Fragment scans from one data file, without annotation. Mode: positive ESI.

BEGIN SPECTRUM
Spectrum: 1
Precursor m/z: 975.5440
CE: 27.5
975.5442=100
312.3276=5
313.3307=1
540.0123=1
345.1725=1
327.0788=1
360.1782=1
138.1611=1
282.0247=1
END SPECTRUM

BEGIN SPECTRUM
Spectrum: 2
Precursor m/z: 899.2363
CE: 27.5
245.0509=100
557.1172=78
275.0610=50
187.0455=43
169.0349=41
185.0294=41
275.0250=36
143.0189=30
395.0664=30
145.0347=29
END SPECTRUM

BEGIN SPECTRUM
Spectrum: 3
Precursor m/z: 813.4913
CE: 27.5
813.4922=100
69.9601=9
184.0736=5
81.0707=2
125.0012=2
86.0974=2
228.2654=2
535.2663=2
254.2698=2
END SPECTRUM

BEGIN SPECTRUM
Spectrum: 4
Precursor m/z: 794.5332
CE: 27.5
184.0735=100
86.0971=33
125.0001=21
60.0817=6
71.0738=4
98.9847=4
776.5227=3
END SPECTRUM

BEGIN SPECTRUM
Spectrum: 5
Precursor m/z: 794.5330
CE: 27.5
184.0735=100
86.0971=29
125.0001=21
60.0817=6
98.9847=4
71.0738=4
END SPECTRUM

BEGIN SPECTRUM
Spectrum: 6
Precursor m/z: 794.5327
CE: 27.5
184.0734=100
86.0971=29
125.0001=20
60.0817=7
98.9846=4
71.0737=4
END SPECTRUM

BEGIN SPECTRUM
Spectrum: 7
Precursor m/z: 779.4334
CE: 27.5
779.4352=100
184.0739=5
667.4556=5
188.9247=3
67.0551=3
95.0864=3
81.0704=3
107.0857=3
283.0626=2
334.2506=2
END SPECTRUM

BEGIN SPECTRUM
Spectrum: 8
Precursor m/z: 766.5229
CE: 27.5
184.0735=100
86.0971=28
125.0001=19
716.4868=7
60.0817=6
313.2736=4
267.1592=3
81.0342=3
END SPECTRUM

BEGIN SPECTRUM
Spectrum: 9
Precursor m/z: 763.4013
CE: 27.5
184.0735=100
763.4059=84
86.0971=28
125.0001=20
185.0772=12
60.0817=5
713.4568=5
98.9847=5
71.0736=4
87.1004=3
END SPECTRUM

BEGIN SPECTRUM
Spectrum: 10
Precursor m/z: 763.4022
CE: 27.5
184.0736=100
763.4061=75
86.0971=28
125.0002=18
185.0771=12
60.0817=7
713.4623=4
87.1003=3
END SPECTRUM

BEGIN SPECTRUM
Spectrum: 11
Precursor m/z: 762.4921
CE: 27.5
184.0736=100
86.0972=31
125.0002=21
60.0817=6
712.4557=5
98.9848=4
71.0738=4
END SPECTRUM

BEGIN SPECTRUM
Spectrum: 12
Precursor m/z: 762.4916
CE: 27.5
184.0735=100
86.0971=27
125.0001=19
60.0817=6
712.4556=5
71.0738=4
END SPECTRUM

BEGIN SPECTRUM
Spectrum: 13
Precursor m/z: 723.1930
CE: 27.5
441.0918=100
261.0284=96
201.0072=50
381.0741=46
98.9759=41
279.0388=34
321.0493=33
219.0176=32
182.9966=25
170.9965=22
END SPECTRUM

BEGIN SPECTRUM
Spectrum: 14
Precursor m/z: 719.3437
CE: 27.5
622.2787=100
475.2136=24
535.2336=17
447.2195=11
621.2713=8
561.2500=5
623.2793=5
417.1680=4
476.2199=4
433.1994=4
END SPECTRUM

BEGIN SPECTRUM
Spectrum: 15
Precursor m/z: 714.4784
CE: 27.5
184.0735=100
86.0971=33
125.0001=23
67.0551=7
229.1437=7
60.0816=7
335.2579=6
81.0705=5
109.1018=4
98.9846=4
END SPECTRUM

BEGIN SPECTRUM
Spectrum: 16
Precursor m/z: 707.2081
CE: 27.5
245.0508=100
365.0931=50
425.1142=35
185.0296=32
143.0190=19
173.0296=14
161.0296=14
197.0297=14
263.0615=12
275.0613=12
END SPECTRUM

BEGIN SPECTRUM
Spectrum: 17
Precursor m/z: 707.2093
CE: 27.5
245.0509=100
365.0933=45
425.1144=36
185.0297=32
143.0191=21
173.0298=14
275.0612=13
197.0297=12
263.0615=12
161.0297=11
END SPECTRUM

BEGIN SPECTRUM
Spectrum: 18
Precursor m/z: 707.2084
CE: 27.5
245.0508=100
365.0931=44
425.1143=32
185.0296=30
143.0190=21
173.0298=16
155.0190=12
305.0716=12
275.0616=12
197.0296=11
END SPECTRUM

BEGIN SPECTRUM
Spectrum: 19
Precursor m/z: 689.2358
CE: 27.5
301.1133=100
365.1297=92
407.1402=62
319.1238=59
245.0509=46
347.1189=33
283.1028=27
211.0817=26
199.0818=23
143.0190=21
END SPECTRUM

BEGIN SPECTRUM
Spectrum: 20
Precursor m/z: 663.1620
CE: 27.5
245.0510=100
221.0298=83
163.0391=49
381.0670=46
185.0296=44
263.0401=34
281.0509=34
143.0190=24
161.0298=22
155.0190=20
END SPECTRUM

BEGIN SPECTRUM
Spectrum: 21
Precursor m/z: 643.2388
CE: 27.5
583.2192=100
643.2365=63
496.1701=41
555.2247=25
441.1932=25
467.1724=21
481.1478=15
453.1514=14
425.1615=13
468.1782=12
END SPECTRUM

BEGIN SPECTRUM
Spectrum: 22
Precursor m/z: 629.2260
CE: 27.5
569.2031=100
629.2203=81
541.2086=45
441.1931=41
467.1720=30
597.1961=29
496.1710=26
453.1542=26
468.1790=22
439.1354=21
END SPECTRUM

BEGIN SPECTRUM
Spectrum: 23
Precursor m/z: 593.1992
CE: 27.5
593.1993=100
85.0291=6
81.0706=6
209.0806=5
95.0862=5
147.0437=5
163.0386=4
177.0546=4
69.0706=4
119.0858=4
END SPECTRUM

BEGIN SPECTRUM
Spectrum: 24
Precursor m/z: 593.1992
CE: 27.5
593.1993=100
85.0291=6
81.0706=6
209.0806=5
95.0862=5
147.0437=5
163.0386=4
177.0546=4
69.0706=4
119.0858=4
END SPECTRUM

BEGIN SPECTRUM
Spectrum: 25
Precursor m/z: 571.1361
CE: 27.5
245.0510=100
185.0297=42
143.0190=30
161.0296=22
173.0298=20
155.0190=19
365.0937=18
119.0193=16
275.0612=16
197.0297=15
END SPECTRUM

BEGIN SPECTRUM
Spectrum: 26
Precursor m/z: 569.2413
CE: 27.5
333.1513=100
407.1882=33
331.1356=10
72.9379=9
329.1199=7
55.9354=7
569.2433=6
146.9738=6
90.9484=5
81.0706=5
END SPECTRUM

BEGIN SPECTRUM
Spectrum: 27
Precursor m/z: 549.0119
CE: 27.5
301.0107=100
283.0000=100
443.0226=83
425.0118=46
259.0002=36
549.0138=20
277.0107=18
240.9896=10
401.0139=7
234.9999=6
END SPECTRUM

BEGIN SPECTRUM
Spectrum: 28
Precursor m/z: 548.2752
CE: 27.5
548.2744=100
461.2296=13
434.2435=11
462.2373=10
446.2009=8
432.1844=5
418.2136=5
404.1956=4
460.2189=4
474.2380=3
END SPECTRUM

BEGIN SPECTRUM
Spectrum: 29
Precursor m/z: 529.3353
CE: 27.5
529.3353=100
119.0860=1
81.0706=1
95.0860=1
67.0551=1
79.0551=1
55.0551=1
105.0704=1
107.0860=1
131.0859=1
END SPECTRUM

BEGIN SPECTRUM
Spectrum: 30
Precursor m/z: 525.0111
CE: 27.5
98.9759=100
258.9980=86
401.0104=67
277.0086=60
116.9863=36
525.0123=26
382.9995=23
283.0004=19
261.0305=17
301.0112=11
END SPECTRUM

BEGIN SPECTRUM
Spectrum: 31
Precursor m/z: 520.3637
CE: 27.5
184.0735=100
86.0971=34
125.0001=25
60.0816=6
439.3217=4
104.1074=3
71.0737=3
98.9848=3
END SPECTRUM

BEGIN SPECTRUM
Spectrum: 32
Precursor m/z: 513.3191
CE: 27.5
513.3133=100
119.0860=2
495.3084=2
81.0706=2
105.0704=1
107.0858=1
55.0551=1
79.0549=1
93.0703=1
67.0550=1
END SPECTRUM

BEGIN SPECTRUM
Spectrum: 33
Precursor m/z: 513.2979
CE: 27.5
513.3033=100
119.0858=2
67.0550=1
81.0704=1
93.0706=1
107.0859=1
133.1012=1
79.0547=1
91.0545=1
95.0862=1
END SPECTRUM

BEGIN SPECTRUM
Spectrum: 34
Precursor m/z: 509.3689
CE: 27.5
81.0706=100
95.0861=96
55.0551=67
67.0550=66
107.0858=62
91.0549=62
109.1016=60
93.0706=51
71.0849=51
69.0707=51
END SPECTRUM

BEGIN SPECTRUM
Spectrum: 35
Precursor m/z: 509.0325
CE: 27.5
261.0308=100
385.0333=27
219.0202=23
403.0493=17
243.0201=15
283.0000=13
177.0096=10
301.0108=10
509.0358=9
444.0247=9
END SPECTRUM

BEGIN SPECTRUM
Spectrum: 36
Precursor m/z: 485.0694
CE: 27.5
485.0669=100
245.0506=85
247.0480=71
185.0293=53
163.0390=52
98.9759=51
173.0295=37
101.0093=33
303.0139=32
85.0292=31
END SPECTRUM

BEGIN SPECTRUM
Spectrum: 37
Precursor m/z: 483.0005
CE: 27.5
316.9882=100
298.9775=92
440.9894=90
458.9997=77
274.9775=63
256.9670=48
232.9671=18
98.9758=13
416.9896=12
283.0000=11
END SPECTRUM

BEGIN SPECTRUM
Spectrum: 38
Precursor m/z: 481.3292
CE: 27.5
481.3292=100
69.3336=2
END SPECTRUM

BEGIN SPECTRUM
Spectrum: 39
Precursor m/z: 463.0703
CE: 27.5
198.9855=100
301.0172=30
216.9960=23
240.9961=20
180.9747=17
283.0059=11
259.0066=10
228.9963=9
156.9749=9
245.0511=6
END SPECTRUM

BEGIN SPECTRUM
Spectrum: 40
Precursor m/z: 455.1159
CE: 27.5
455.1169=100
245.0516=8
185.0303=4
112.8962=4
143.0194=3
155.0191=2
173.0299=2
101.0089=2
131.0192=2
263.0620=2
END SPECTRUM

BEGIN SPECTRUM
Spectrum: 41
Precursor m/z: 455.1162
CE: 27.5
455.1165=100
112.8961=41
263.0619=3
275.0625=2
395.0981=1
END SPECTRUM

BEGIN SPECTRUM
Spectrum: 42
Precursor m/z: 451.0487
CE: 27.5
451.0492=100
289.0611=5
287.0554=3
288.0592=2
59.9609=1
140.0522=1
286.2173=1
125.9573=1
95.1114=1
144.0650=1
END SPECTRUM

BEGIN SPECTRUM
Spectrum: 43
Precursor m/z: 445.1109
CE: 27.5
445.1103=100
153.0182=13
85.0289=11
69.0343=9
390.1801=6
383.0177=6
416.0268=6
86.0606=6
79.9187=5
294.8605=5
END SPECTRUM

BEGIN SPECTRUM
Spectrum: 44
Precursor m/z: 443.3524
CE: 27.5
107.0860=100
443.3493=97
119.0858=89
105.0704=83
95.0861=80
133.1013=78
121.1016=75
93.0705=74
109.1016=67
81.0706=58
END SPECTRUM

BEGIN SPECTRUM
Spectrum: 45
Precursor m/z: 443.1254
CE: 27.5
263.0614=100
268.9828=43
112.8961=32
114.8935=31
272.0649=16
383.1065=14
270.9806=14
98.9758=12
161.0297=9
221.0508=9
END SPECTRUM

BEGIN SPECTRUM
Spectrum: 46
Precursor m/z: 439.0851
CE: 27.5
439.0833=100
407.0550=4
277.0894=4
122.9722=2
373.9452=2
110.9746=2
155.0196=2
END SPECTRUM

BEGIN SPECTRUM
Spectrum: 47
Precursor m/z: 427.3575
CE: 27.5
135.0806=100
107.0861=80
119.0859=77
133.1015=70
427.3623=69
95.0862=67
121.1015=62
93.0704=53
105.0704=46
109.1016=43
END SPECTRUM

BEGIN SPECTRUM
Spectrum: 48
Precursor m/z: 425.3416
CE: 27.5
95.0861=100
119.0859=94
107.0860=80
121.1015=79
81.0706=72
177.1641=65
109.1017=63
425.3359=62
133.1014=58
93.0704=56
END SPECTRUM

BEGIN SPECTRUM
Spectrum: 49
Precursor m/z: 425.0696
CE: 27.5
245.0510=100
143.0191=38
161.0296=34
185.0297=32
263.0619=22
101.0089=20
155.0191=18
119.0192=17
173.0297=17
203.0403=15
END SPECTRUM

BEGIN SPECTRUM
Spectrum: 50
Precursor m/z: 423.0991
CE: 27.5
98.9759=100
391.0725=84
277.0778=76
56.9656=70
128.9861=60
375.0775=57
185.0295=56
145.0347=54
155.0190=53
146.9966=53
END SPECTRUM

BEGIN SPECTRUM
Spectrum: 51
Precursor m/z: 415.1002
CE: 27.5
415.0998=100
351.2300=7
318.0353=6
150.0553=6
285.2417=6
196.1393=5
END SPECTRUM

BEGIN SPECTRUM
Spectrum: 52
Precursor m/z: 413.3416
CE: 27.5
121.0651=100
187.1483=98
413.3458=51
107.0860=29
95.0861=26
121.1015=26
81.0706=26
93.0705=24
119.0859=22
161.0962=21
END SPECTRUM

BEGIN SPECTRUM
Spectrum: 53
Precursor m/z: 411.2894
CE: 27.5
161.1327=100
411.2873=84
105.0704=65
149.1327=58
119.0859=52
93.0705=44
107.0860=44
81.0706=36
159.1171=34
95.0861=30
END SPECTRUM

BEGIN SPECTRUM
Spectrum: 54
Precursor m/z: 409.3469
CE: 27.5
203.1797=100
95.0862=86
107.0860=84
409.3504=82
205.1590=68
121.1016=67
119.0860=53
81.0707=51
177.1641=48
93.0705=47
END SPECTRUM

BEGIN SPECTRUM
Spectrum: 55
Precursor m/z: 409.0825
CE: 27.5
143.0190=100
289.0407=96
307.0511=96
161.0296=85
173.0297=59
119.0194=53
101.0087=47
155.0191=46
217.0195=44
131.0191=43
END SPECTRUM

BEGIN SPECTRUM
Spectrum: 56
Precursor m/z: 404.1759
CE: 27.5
62.0609=100
END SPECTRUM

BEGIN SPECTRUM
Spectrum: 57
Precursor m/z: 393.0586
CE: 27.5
393.0569=100
119.0192=48
101.0091=41
143.0192=36
131.0186=26
229.0544=25
89.8698=25
273.0435=22
54.0671=21
137.9276=21
END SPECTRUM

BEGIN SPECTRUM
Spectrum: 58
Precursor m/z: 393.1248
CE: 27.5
393.1252=100
293.1082=96
143.0190=96
161.0296=88
185.0661=39
98.9759=38
275.0981=36
119.0192=36
101.0088=35
221.0505=33
END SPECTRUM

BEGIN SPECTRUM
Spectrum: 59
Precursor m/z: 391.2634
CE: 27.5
391.2594=100
105.0704=88
119.0859=86
145.1013=73
149.0237=68
171.1170=63
81.0706=55
93.0705=53
91.0549=52
157.1013=51
END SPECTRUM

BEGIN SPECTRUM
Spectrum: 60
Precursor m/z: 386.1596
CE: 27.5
70.0660=100
177.0548=55
386.1599=43
329.1025=12
123.0444=11
147.0445=8
149.0604=5
234.1119=5
145.0857=4
165.0549=4
END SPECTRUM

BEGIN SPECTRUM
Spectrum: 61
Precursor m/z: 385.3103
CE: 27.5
107.0860=100
95.0862=100
385.3134=88
105.0704=74
121.1014=74
119.0859=71
93.0705=69
81.0706=67
109.1016=63
133.1014=62
END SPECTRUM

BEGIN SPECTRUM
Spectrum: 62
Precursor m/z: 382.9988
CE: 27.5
98.9759=100
258.9978=61
277.0083=59
116.9863=37
134.9966=8
56.9657=5
240.9865=5
END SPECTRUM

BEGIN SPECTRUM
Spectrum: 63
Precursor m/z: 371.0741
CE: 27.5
371.0744=100
85.0289=55
98.9756=32
127.0392=30
200.0440=28
69.0343=26
137.0599=23
219.0171=16
313.0130=15
143.0192=14
END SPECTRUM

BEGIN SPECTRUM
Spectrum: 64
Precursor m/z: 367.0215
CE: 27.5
261.0308=100
219.0202=21
177.0096=15
243.0201=10
119.0193=6
302.0117=5
101.0089=4
284.0009=4
201.0096=4
217.0411=3
END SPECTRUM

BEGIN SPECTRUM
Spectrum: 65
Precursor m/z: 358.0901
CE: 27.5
196.0372=100
358.0900=83
END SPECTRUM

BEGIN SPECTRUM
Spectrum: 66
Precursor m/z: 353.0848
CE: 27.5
353.0848=100
85.0290=10
143.0186=7
69.0345=7
155.0186=6
245.0497=6
218.2572=6
61.9604=5
161.0269=4
END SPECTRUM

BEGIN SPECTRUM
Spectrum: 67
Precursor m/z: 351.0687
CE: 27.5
351.0686=100
90.0264=4
57.0814=3
END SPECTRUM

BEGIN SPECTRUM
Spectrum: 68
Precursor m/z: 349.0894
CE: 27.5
349.0894=100
247.0302=79
215.0038=76
101.0089=70
131.0191=50
229.0198=43
113.0086=42
168.9982=41
119.0193=39
143.0191=31
END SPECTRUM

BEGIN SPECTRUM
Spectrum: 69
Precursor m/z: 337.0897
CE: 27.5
337.0869=100
71.0145=5
247.0631=3
157.0339=3
117.9153=3
164.1604=2
END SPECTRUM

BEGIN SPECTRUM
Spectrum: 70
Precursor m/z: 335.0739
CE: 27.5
335.0739=100
312.9128=7
183.0159=6
84.9195=6
59.9458=6
END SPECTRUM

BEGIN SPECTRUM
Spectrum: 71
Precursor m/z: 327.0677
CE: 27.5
98.9846=100
98.9759=21
213.0357=20
189.0359=19
327.0670=18
171.0250=12
56.9657=12
232.9644=11
174.9922=11
231.0465=9
END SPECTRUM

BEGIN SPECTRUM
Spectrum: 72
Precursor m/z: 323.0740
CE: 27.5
323.0738=100
143.0190=16
161.0294=11
173.0296=9
295.8808=7
END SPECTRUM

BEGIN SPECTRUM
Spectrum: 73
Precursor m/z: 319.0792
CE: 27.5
319.0778=100
220.0425=63
98.9759=56
61.0291=51
119.0195=44
56.9656=37
161.0286=37
128.0233=31
133.0348=30
143.0189=29
END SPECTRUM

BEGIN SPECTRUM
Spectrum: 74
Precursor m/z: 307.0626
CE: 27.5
261.0308=100
219.0202=17
243.0202=12
177.0096=10
119.0194=5
101.0089=4
201.0095=3
END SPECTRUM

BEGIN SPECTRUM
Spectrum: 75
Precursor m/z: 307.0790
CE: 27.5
307.0778=100
261.8003=7
119.0193=7
157.0340=6
98.0990=6
53.9805=5
END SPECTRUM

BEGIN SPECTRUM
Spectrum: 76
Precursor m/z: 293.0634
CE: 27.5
293.0630=100
143.0188=10
150.9199=6
147.0982=5
END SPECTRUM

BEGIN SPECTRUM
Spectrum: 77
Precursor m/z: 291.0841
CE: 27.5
291.0814=100
98.9757=88
56.9655=81
124.9910=69
249.0272=55
103.0066=48
170.9958=48
161.0295=39
101.0083=34
267.0378=32
END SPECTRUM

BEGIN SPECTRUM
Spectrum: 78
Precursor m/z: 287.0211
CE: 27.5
264.0310=100
263.0286=42
264.0048=32
222.0195=13
246.0192=13
221.0177=11
219.0205=9
119.0193=9
218.0124=9
179.0071=9
END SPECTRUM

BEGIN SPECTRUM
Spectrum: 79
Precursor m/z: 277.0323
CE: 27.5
161.0297=100
143.0192=66
101.0091=62
119.0192=59
245.0516=50
277.0325=27
185.0297=25
155.0188=25
173.0296=24
157.0348=21
END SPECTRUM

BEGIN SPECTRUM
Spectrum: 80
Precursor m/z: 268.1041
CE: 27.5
136.0619=100
268.1041=5
END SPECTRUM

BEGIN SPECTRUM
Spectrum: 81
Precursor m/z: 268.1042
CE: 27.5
136.0619=100
268.1042=6
END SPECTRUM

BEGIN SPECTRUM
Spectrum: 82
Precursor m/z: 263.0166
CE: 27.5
143.0193=100
263.0165=90
161.0291=67
101.0087=61
119.0192=50
173.0306=42
155.0195=40
203.0404=26
83.9608=21
80.0069=20
END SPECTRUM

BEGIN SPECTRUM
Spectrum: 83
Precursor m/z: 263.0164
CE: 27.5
263.0171=100
228.1440=30
143.0189=27
109.9329=25
END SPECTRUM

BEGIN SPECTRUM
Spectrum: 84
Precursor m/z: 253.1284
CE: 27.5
98.9847=100
END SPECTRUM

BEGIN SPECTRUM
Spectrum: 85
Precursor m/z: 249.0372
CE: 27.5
249.0374=100
70.0048=35
70.0009=31
206.8866=23
116.9844=17
151.9064=17
217.2205=15
98.8620=15
127.8960=15
END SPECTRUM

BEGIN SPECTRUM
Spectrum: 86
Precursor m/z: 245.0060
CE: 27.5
101.0089=100
185.0295=83
119.0193=67
161.0298=39
155.0190=37
143.0191=35
197.0297=35
173.0298=28
157.0345=24
145.0349=24
END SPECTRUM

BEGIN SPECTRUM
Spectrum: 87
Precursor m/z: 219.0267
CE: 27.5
69.6817=100
98.2151=31
61.5494=18
199.2578=18
204.8989=17
115.5732=17
79.8701=16
76.4661=16
69.6853=16
END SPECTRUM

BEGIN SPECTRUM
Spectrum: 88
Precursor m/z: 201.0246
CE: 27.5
119.0193=100
201.0247=67
101.0089=65
131.0192=51
173.0297=19
137.0298=15
113.0088=15
98.9759=13
149.0298=10
191.0401=10
END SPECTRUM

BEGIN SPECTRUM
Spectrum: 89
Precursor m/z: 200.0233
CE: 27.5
98.9759=100
116.9863=34
119.0190=16
177.0248=15
131.0193=14
56.9656=14
154.0351=11
110.9760=11
73.0293=10
85.0292=10
END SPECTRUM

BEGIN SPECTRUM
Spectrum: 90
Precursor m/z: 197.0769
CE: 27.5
174.0613=100
132.0508=37
150.9689=27
119.0192=26
132.9583=20
173.9849=20
192.0717=18
150.0613=16
155.9743=14
70.9587=12
END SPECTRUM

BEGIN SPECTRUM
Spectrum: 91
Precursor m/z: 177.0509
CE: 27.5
131.0191=100
113.0087=54
154.0350=45
98.9759=25
119.0187=11
116.9862=9
56.9657=9
136.0245=9
135.0321=9
128.0232=9
END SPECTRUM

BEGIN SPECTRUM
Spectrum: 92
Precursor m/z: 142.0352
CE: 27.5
119.0193=100
101.0089=76
137.0298=14
142.0356=12
98.9757=10
56.9655=10
70.9985=9
82.9984=9
57.0346=5
88.0266=4
END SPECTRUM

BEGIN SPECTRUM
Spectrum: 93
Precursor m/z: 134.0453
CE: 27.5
119.0193=100
128.9954=82
100.0249=67
125.9922=66
116.9869=59
101.0090=57
89.0175=49
56.9657=43
120.0203=34
121.0162=28
END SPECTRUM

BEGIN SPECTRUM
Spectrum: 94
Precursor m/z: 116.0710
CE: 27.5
70.0659=100
116.0710=9
END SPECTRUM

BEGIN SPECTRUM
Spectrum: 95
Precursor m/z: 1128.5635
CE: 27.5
642.2328=100
644.2404=76
495.1666=68
643.2385=54
584.2220=46
583.2194=44
496.1694=20
497.1701=20
467.1725=17
441.1939=16
END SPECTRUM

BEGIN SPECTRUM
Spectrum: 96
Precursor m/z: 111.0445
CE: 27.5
111.0445=100
55.0552=50
83.0499=35
65.0395=6
53.0395=4
55.0188=3
69.0707=2
88.0049=2
93.0343=2
93.0705=2
END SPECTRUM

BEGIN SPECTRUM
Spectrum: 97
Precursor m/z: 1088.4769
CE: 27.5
642.2322=100
495.1666=66
583.2192=17
643.2371=17
467.1727=11
496.1711=8
644.2413=7
441.1940=6
584.2211=6
481.1466=6
END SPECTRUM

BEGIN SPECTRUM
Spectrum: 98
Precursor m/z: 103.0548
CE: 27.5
103.0548=100
53.0395=22
95.0498=20
77.0393=5
81.0343=2
51.0238=2
55.0186=1
60.0817=1
50.0160=1
58.0658=1
END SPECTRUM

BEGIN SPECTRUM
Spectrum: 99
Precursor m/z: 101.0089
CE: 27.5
101.0089=100
82.9984=15
83.0153=11
56.9656=5
58.9616=3
END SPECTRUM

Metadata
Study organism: Rosa multiflora
MS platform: Q Exactive
Dataset: Reference metabolome of Rosa multiflora, several tissues, redundant spectra removed
